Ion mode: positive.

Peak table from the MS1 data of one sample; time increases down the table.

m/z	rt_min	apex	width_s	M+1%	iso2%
515.416	16.23	7.7e1	12	-	-
421.352	16.23	6.9e1	5	-	-
711.598	16.23	6.3e1	9	-	-
460.366	16.23	5.9e1	4	-	-
431.330	16.23	4.5e1	16	-	-
551.521	16.24	1.2e2	16	-	-
632.592	16.24	1.1e2	7	-	-
530.449	16.24	9.5e1	10	-	-
603.550	16.24	9.1e1	4	-	-
565.550	16.24	8.5e1	5	-	-
686.652	16.24	4.6e1	9	-	-
556.583	16.24	4.1e1	4	-	-
610.184	16.24	4.1e1	8	-	-
195.123	16.24	3.9e1	16	-	-
441.367	16.24	1.1e2	10	-	-
601.519	16.24	1.1e2	3	-	-
561.506	16.24	9.9e1	3	-	-
589.538	16.24	9.6e1	5	-	-
459.344	16.24	9.3e1	5	-	-
544.470	16.24	8.1e1	8	-	-
597.505	16.24	6.4e1	3	-	-
215.127	16.24	3.9e1	6	-	-
582.578	16.25	1.3e2	4	-	-
532.472	16.25	1.2e2	8	-	-
452.404	16.25	1.2e2	31	-	-
487.381	16.25	1.0e2	5	-	-
558.487	16.25	9.5e1	12	-	-
585.508	16.25	8.8e1	5	-	-
688.542	16.25	5.0e1	5	-	-
555.573	16.25	4.6e1	4	-	-
637.637	16.25	4.3e1	5	-	-
523.491	16.26	1.1e2	11	-	-
503.416	16.26	9.3e1	10	-	-
506.468	16.26	9.1e1	7	-	-
497.471	16.26	6.8e1	3	-	-
354.287	16.26	6.8e1	16	-	-
619.449	16.26	4.8e1	6	-	-
663.462	16.26	4.7e1	11	-	-
511.401	16.26	4.7e1	3	-	-
381.312	16.26	4.2e1	3	-	-
574.525	16.27	1.3e2	12	-	-
577.540	16.27	1.0e2	3	-	-
596.590	16.27	1.0e2	6	-	-
575.520	16.27	1.0e2	10	-	-
477.407	16.27	1.0e2	18	-	-
543.446	16.27	9.5e1	8	-	-
650.641	16.27	8.7e1	12	-	-
599.517	16.27	6.7e1	5	-	-
371.279	16.27	6.4e1	12	-	-
444.343	16.27	5.1e1	8	-	-
612.532	16.28	1.0e2	8	-	-
505.439	16.28	9.1e1	11	-	-
513.404	16.28	8.8e1	4	-	-
463.386	16.28	7.6e1	7	-	-
644.493	16.28	7.1e1	13	-	-
498.505	16.28	6.9e1	6	-	-
716.560	16.28	5.1e1	10	-	-
704.545	16.28	4.2e1	5	-	-
634.623	16.29	1.2e2	6	-	-
557.454	16.29	1.1e2	5	-	-
517.434	16.29	1.0e2	21	-	-
391.289	16.29	8.9e1	9	-	-
526.527	16.29	8.5e1	13	-	-
473.368	16.29	8.3e1	8	-	-
422.363	16.29	8.0e1	8	-	-
445.116	16.29	6.9e1	4	-	-
674.499	16.29	5.9e1	11	-	-
699.590	16.29	5.5e1	5	-	-
291.253	16.29	5.5e1	5	-	-
470.448	16.29	5.3e1	6	-	-
102.083	16.29	5.0e1	4	-	-
650.128	16.29	4.1e1	3	-	-
353.285	16.29	4.1e1	4	-	-
500.412	16.29	3.8e1	3	-	-
594.158	16.29	3.6e1	3	-	-
633.153	16.30	1.3e2	4	58	45
532.477	16.30	1.1e2	18	-	-
527.428	16.30	1.1e2	11	-	-
447.359	16.30	9.8e1	8	-	-
509.469	16.30	9.5e1	4	-	-
616.469	16.30	9.1e1	12	-	-
463.394	16.30	8.9e1	9	-	-
559.494	16.30	8.6e1	8	-	-
372.103	16.30	7.9e1	3	-	-
515.428	16.30	6.8e1	4	-	-
146.983	16.30	6.3e1	5	-	-
434.368	16.30	6.1e1	10	-	-
522.493	16.30	1.3e2	5	-	-
485.381	16.30	1.2e2	17	-	-
571.469	16.30	1.1e2	8	-	-
561.494	16.30	1.1e2	4	-	-
632.604	16.30	1.0e2	8	-	-
487.374	16.30	1.0e2	4	-	-
622.623	16.30	9.4e1	5	59	-
581.573	16.30	8.9e1	9	-	-
462.397	16.30	7.7e1	42	-	-
377.300	16.30	7.7e1	9	-	-
146.981	16.30	7.6e1	81	-	-
616.461	16.30	7.5e1	13	-	-
425.375	16.30	7.4e1	14	-	-
